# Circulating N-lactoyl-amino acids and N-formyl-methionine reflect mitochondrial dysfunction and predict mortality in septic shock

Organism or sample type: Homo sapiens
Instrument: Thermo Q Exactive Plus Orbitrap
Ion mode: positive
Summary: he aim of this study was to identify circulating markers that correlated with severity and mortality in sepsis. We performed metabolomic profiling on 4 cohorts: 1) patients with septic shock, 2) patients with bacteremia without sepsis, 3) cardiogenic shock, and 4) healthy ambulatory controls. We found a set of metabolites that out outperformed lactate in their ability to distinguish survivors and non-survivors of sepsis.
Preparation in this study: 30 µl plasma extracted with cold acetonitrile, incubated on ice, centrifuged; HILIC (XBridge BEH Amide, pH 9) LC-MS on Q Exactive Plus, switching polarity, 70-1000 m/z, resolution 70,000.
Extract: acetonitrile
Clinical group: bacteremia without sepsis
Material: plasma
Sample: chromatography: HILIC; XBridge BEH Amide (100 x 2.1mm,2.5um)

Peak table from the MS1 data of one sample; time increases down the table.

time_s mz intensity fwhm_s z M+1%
226 183.069 5.9e4 6 - -
227 196.061 7.3e5 7 - -
227 430.295 3.0e5 8 - -
227 150.113 2.3e5 5 - -
227 483.343 1.9e5 7 - -
227 269.190 1.5e5 5 - -
227 230.102 1.5e5 5 - -
227 288.134 1.4e5 5 - -
227 287.200 1.4e5 5 - -
227 309.181 8.0e4 21 - -
228 254.220 4.1e5 7 - -
228 244.066 4.0e5 7 - -
228 85.028 3.0e5 6 - -
228 305.150 2.7e5 8 - -
228 256.224 1.5e5 7 - -
228 454.316 1.4e5 6 - -
228 196.047 1.4e5 5 - -
228 187.097 1.2e5 11 - -
228 616.406 8.5e4 6 - -
228 285.084 5.8e4 14 - -
229 466.316 9.0e5 8 1 28
229 414.054 8.2e5 6 1 14
229 180.102 5.4e5 8 1 13
229 269.059 4.6e5 11 1 16
229 189.069 3.5e5 6 - -
229 448.306 3.1e5 8 1 27
229 555.310 2.5e5 5 - -
229 286.140 2.2e5 8 - -
229 299.139 2.1e5 11 1 21
229 393.223 2.0e5 10 - -
229 424.244 1.8e5 7 - -
229 125.096 1.5e5 7 - -
229 128.071 1.3e5 25 - -
229 262.960 1.1e5 4 - -
229 221.092 1.1e5 5 - -
229 83.086 1.0e5 7 - -
229 243.069 9.9e4 5 - -
229 655.297 8.5e4 18 - -
229 268.075 8.0e4 7 - -
229 475.171 7.7e4 11 - -
229 119.086 7.0e4 30 - -
229 340.176 6.9e4 6 - -
229 247.168 6.7e4 10 - -
229 99.067 6.5e4 41 - -
229 317.056 6.2e4 21 - -
229 387.326 5.8e4 5 - -
229 285.123 5.8e4 11 - -
230 122.081 1.5e6 7 1 5
230 146.118 8.4e5 7 1 7
230 302.196 7.7e5 6 1 17
230 274.119 6.6e5 5 - -
230 484.244 6.2e5 6 1 32
230 100.112 5.2e5 9 - -
230 229.118 4.3e5 5 - -
230 143.107 3.3e5 7 - -
230 118.065 3.3e5 5 - -
230 337.142 2.8e5 11 - -
230 82.945 2.8e5 14 - -
230 104.071 2.6e5 24 - -
230 100.022 2.4e5 6 - -
230 166.072 2.3e5 6 - -
230 531.310 2.2e5 6 - -
230 444.223 2.1e5 6 - -
230 297.108 2.0e5 4 - -
230 96.922 1.8e5 14 - -
230 231.134 1.7e5 6 - -
230 488.298 1.6e5 6 - -
230 144.045 1.6e5 4 - -
230 124.112 1.5e5 6 - -
230 252.125 1.5e5 7 - -
230 338.087 1.4e5 4 - -
230 277.209 1.2e5 7 - -
230 355.186 1.2e5 5 - -
230 89.035 1.2e5 13 - -
230 408.180 1.1e5 11 - -
230 270.135 1.1e5 7 - -
230 371.138 1.1e5 10 - -
230 253.109 1.1e5 6 - -
230 264.054 1.1e5 6 - -
230 673.307 9.3e4 8 - -
230 97.101 8.9e4 6 - -
230 209.129 8.9e4 44 - -
230 221.041 8.8e4 17 - -
230 196.865 8.7e4 12 - -
230 255.144 8.0e4 5 - -
230 126.091 7.9e4 23 - -
230 156.077 7.7e4 8 - -
230 188.092 7.5e4 29 - -
230 256.821 7.4e4 8 - -
230 312.155 7.4e4 11 - -
230 98.919 7.3e4 12 - -
230 254.824 6.7e4 7 - -
230 203.081 6.7e4 6 - -
230 335.124 6.6e4 12 - -
230 364.142 6.6e4 10 - -
230 477.259 6.4e4 5 - -
230 155.070 6.3e4 29 - -
230 691.318 6.1e4 14 - -
230 401.211 6.1e4 5 - -
230 413.070 6.0e4 10 - -
230 335.067 5.7e4 7 - -
230 212.092 5.0e4 9 - -
230 314.779 4.9e4 7 - -
232 287.100 9.6e5 12 1 12
232 80.948 7.5e5 14 - -
232 206.118 5.7e5 7 1 14
232 360.069 4.4e5 4 - -
232 298.115 4.4e5 5 - -
232 269.088 4.3e5 5 - -
232 513.299 4.3e5 5 1 26
232 249.021 2.5e5 5 - -
232 528.317 2.1e5 5 - -
232 251.075 2.1e5 7 - -
232 533.273 1.6e5 4 - -
232 152.043 1.6e5 6 - -
232 355.114 1.5e5 5 - -
232 209.117 1.5e5 4 - -
232 251.128 1.5e5 6 - -
232 225.062 1.2e5 5 - -
232 498.270 1.2e5 11 - -
232 542.297 1.1e5 6 - -
232 138.907 1.0e5 10 - -
232 530.333 9.1e4 5 - -
232 346.064 8.2e4 4 - -
232 134.060 8.1e4 10 - -
232 198.862 7.7e4 15 - -
232 314.196 7.5e4 4 - -
232 343.006 7.1e4 6 - -
232 345.003 7.0e4 7 - -
232 201.124 6.4e4 5 - -
232 140.904 6.3e4 11 - -
232 718.022 6.0e4 5 - -
232 112.896 5.7e4 10 - -
232 251.100 5.5e4 5 - -
233 257.226 1.2e6 5 1 19
233 291.069 2.6e5 6 - -
233 291.120 2.5e5 6 - -
233 75.055 2.1e5 53 - -
233 179.074 1.9e5 5 - -
233 535.288 1.9e5 5 - -
233 173.129 1.1e5 11 - -
233 307.044 8.5e4 5 - -
233 303.074 8.5e4 7 - -
233 320.097 7.1e4 5 - -
233 222.076 7.0e4 6 - -
233 210.113 6.1e4 10 - -
233 268.152 5.6e4 7 - -
234 430.317 3.0e5 5 1 31
234 168.066 2.4e5 6 - -
234 170.081 1.6e5 9 - -
234 190.077 1.3e5 9 - -
234 274.165 1.3e5 6 - -
234 171.063 1.2e5 6 - -
234 245.096 1.0e5 5 - -
234 482.229 8.6e4 5 - -
234 162.076 8.1e4 12 - -
234 529.295 8.1e4 5 - -
234 189.087 6.9e4 6 - -
235 186.113 4.7e5 8 1 8
235 630.385 8.0e4 5 - -
235 176.092 7.2e4 8 - -
235 134.027 6.9e4 6 - -
235 237.087 5.1e4 6 - -
237 326.196 2.5e5 8 1 20
237 300.181 2.4e5 11 - -
237 313.101 1.4e5 9 - -
237 219.084 1.2e5 6 - -
237 98.071 8.4e4 46 - -
237 376.269 7.7e4 6 - -
237 511.284 7.6e4 4 - -
237 263.103 7.6e4 11 - -
237 172.133 7.4e4 10 - -
237 194.054 6.8e4 5 - -
237 136.048 5.9e4 10 - -
238 100.076 8.9e5 6 - -
238 174.113 6.7e5 6 - -
238 196.094 1.5e5 5 - -
238 568.348 1.5e5 5 - -
238 224.074 1.1e5 8 - -
238 294.055 1.0e5 4 - -
238 238.071 8.0e4 6 - -
238 275.106 7.1e4 9 - -
239 182.081 4.7e5 10 1 10
239 164.071 2.3e5 12 - -
239 158.027 1.6e5 5 - -
239 328.103 9.1e4 6 - -
239 270.170 5.5e4 9 - -
239 369.140 4.9e4 5 - -
239 297.088 4.8e4 6 - -
241 325.176 3.5e5 9 1 17
241 347.158 1.6e5 12 - -
241 205.051 1.5e5 8 - -
241 200.997 1.1e5 15 - -
241 383.229 8.1e4 6 - -
241 128.954 6.8e4 4 - -
241 222.097 5.0e4 5 - -
241 107.967 4.9e4 5 - -
241 195.088 4.9e4 5 - -
242 244.154 1.2e6 6 1 14
242 104.992 2.6e5 13 - -
242 199.001 2.6e5 16 - -
242 542.289 1.4e5 5 - -
242 176.038 1.3e5 5 - -
242 73.076 1.3e5 9 - -
242 290.196 1.0e5 9 - -
242 185.165 5.4e4 5 - -
243 157.076 4.2e5 5 - -
243 428.300 2.2e5 6 - -
243 265.035 1.9e5 6 - -
243 175.086 1.9e5 8 - -
243 359.124 1.3e5 13 - -
243 219.077 1.3e5 20 - -
243 158.084 1.2e5 5 - -
243 381.249 1.1e5 6 - -
243 229.118 1.1e5 4 - -
243 212.103 8.3e4 6 - -
243 346.222 6.9e4 6 - -
243 168.077 4.8e4 22 - -
244 180.102 1.0e6 8 - -
244 560.306 7.6e5 5 1 35
244 132.081 7.5e5 7 - -
244 353.170 7.1e5 7 1 23
244 130.065 5.8e5 6 - -
244 431.169 4.6e5 5 - -
244 206.095 4.5e5 6 - -
244 565.262 4.1e5 6 - -
244 462.197 3.8e5 5 1 21
244 176.128 3.5e5 11 - -
244 170.060 3.5e5 6 - -
244 323.196 3.3e5 11 - -
244 183.069 3.0e5 11 - -
244 117.057 2.5e5 7 - -
244 355.186 2.4e5 8 - -
244 143.073 2.1e5 6 - -
244 448.305 2.1e5 4 - -
244 467.152 2.0e5 6 - -
244 138.055 1.8e5 7 - -
244 115.054 1.8e5 5 - -
244 639.302 1.4e5 14 - -
244 142.065 1.3e5 5 - -
244 517.330 1.3e5 5 - -
244 701.204 1.2e5 5 - -
244 110.071 8.3e4 41 - -
244 228.076 7.7e4 5 - -
244 199.180 7.0e4 7 - -
244 427.160 5.4e4 5 - -
245 144.081 1.2e6 8 1 12
245 611.344 1.0e6 7 1 44
245 305.186 1.0e6 19 1 22
245 91.054 9.9e5 5 - -
245 475.133 5.9e5 7 - -
245 281.031 5.7e5 6 - -
245 321.181 5.0e5 7 - -
245 643.333 4.9e5 8 1 47
245 513.299 3.9e5 9 1 41
245 271.075 3.8e5 6 - -
245 607.312 3.7e5 7 1 31
245 98.096 2.8e5 6 - -
245 74.023 2.1e5 6 - -
245 293.056 2.0e5 6 - -
245 176.069 2.0e5 5 - -
245 235.071 1.9e5 6 - -
245 311.160 1.9e5 8 - -
245 189.068 1.8e5 5 - -
245 337.142 1.8e5 17 - -
245 394.995 1.8e5 5 - -
245 587.243 1.7e5 5 - -
245 627.339 1.6e5 7 - -
245 196.097 1.4e5 4 - -
245 430.162 1.3e5 9 - -
245 220.108 1.3e5 6 - -
245 291.031 1.3e5 8 - -
245 759.285 1.2e5 5 - -
245 339.191 1.2e5 4 - -
245 115.039 1.1e5 5 - -
245 97.028 1.0e5 5 - -
245 128.107 8.9e4 9 - -
245 117.114 8.0e4 7 - -
245 760.582 6.4e4 5 - -
245 124.076 6.2e4 6 - -
246 609.328 1.4e6 7 1 38
246 167.083 1.4e6 7 - -
246 386.238 9.1e5 5 - -
246 303.170 6.6e5 7 1 18
246 121.078 5.9e5 7 - -
246 158.117 4.5e5 8 - -
246 641.318 4.1e5 7 1 30
246 659.328 3.9e5 15 - -
246 675.323 3.5e5 9 1 29
246 767.349 3.2e5 6 - -
246 625.323 3.1e5 7 - -
246 148.076 2.6e5 6 - -
246 79.054 2.5e5 5 - -
246 119.073 1.6e5 7 - -
246 623.307 1.6e5 9 - -
246 655.297 1.4e5 9 - -
246 105.070 1.4e5 6 - -
246 758.568 1.4e5 10 - -
246 89.071 8.3e4 11 - -
246 146.980 6.2e4 11 - -
248 342.212 1.4e6 5 2 31
248 136.076 9.3e5 7 - -
248 190.086 9.2e5 7 1 13
248 247.048 7.5e5 7 - -
248 710.416 6.4e5 6 - -
248 451.135 5.8e5 10 1 31
248 333.699 5.3e5 5 2 30
248 93.070 3.7e5 3 - -
248 673.308 3.6e5 6 - -
248 198.062 3.4e5 6 - -
248 102.046 3.3e5 7 - -
248 477.213 3.2e5 10 - -
248 85.028 3.0e5 7 - -
248 617.330 2.9e5 9 1 43
248 627.318 2.8e5 6 - -
248 470.228 2.6e5 8 - -
248 183.076 2.5e5 7 - -
248 355.712 2.5e5 5 - -
248 121.065 2.1e5 6 - -
248 608.344 1.9e5 7 - -
248 167.260 1.8e5 6 - -
248 765.333 1.8e5 6 - -
248 436.122 1.6e5 6 - -
248 297.106 1.6e5 5 - -
248 144.982 1.5e5 26 - -
248 174.055 1.4e5 7 - -
248 164.925 1.4e5 5 - -
248 665.315 9.3e4 7 - -
248 214.087 9.0e4 10 - -
248 97.040 8.8e4 33 - -
248 610.355 8.7e4 6 - -
249 303.095 1.5e6 6 1 18
249 583.293 1.3e6 6 - -
249 94.065 1.1e6 7 - -
249 253.056 9.6e5 7 - -
249 120.086 7.4e5 6 - -
249 207.113 6.7e5 8 1 13
249 275.124 5.5e5 5 - -
249 115.075 5.2e5 6 - -
249 615.315 4.9e5 7 1 39
249 599.267 4.2e5 6 - -
249 261.094 3.1e5 7 - -
249 163.086 2.5e5 6 - -
249 397.111 2.2e5 9 - -
249 104.062 1.6e5 6 - -
249 314.148 1.0e5 10 - -
249 518.247 9.6e4 6 - -
250 555.241 1.3e6 5 - -
250 296.149 9.9e5 7 - -
250 561.249 4.0e5 6 - -
250 646.416 3.6e5 7 1 42
250 657.312 3.1e5 13 1 43
250 651.371 1.9e5 8 - -
251 210.050 1.5e6 12 1 15
251 517.223 1.2e6 6 1 19
251 473.259 8.6e5 5 - -
251 268.090 7.1e5 6 - -
251 531.312 4.9e5 5 - -
251 508.198 4.5e5 6 - -
251 154.061 2.3e5 5 - -
251 589.301 1.8e5 6 - -
251 74.071 1.4e5 5 - -
251 478.216 9.9e4 10 - -
252 487.285 8.9e5 5 - -
252 474.290 6.1e5 7 - -
252 103.037 4.0e5 6 - -
252 111.563 4.0e5 5 - -
252 444.223 4.0e5 6 - -
252 287.160 2.6e5 7 - -
252 660.331 1.4e5 16 - -
252 75.043 1.2e5 9 - -
252 484.244 9.6e4 13 - -
253 89.060 1.1e6 5 - -
253 516.301 1.0e6 3 - -
253 430.264 8.9e5 5 - -
253 100.556 6.1e5 5 - -
253 89.058 4.6e5 5 - -
253 132.095 4.3e5 5 - -
253 560.327 3.2e5 5 - -
253 402.507 2.7e5 6 - -
253 380.256 1.7e5 20 - -
253 326.146 1.4e5 7 - -
253 511.283 1.2e5 8 - -
255 386.238 8.0e5 9 - -
255 173.129 6.6e5 7 - -
255 89.550 4.4e5 6 - -
255 340.102 4.2e5 5 - -
255 372.222 2.7e5 5 - -
255 358.436 2.3e5 3 - -
255 87.093 2.2e5 7 - -
255 362.084 2.2e5 3 - -
255 357.982 1.4e5 7 - -
256 472.275 1.3e6 5 - -
256 385.144 9.8e5 5 - -
256 176.066 9.5e5 6 - -
256 384.204 2.2e5 6 - -
256 323.170 1.7e5 8 - -
256 188.092 1.6e5 7 - -
256 75.044 1.4e5 10 - -
256 693.335 1.2e5 6 - -
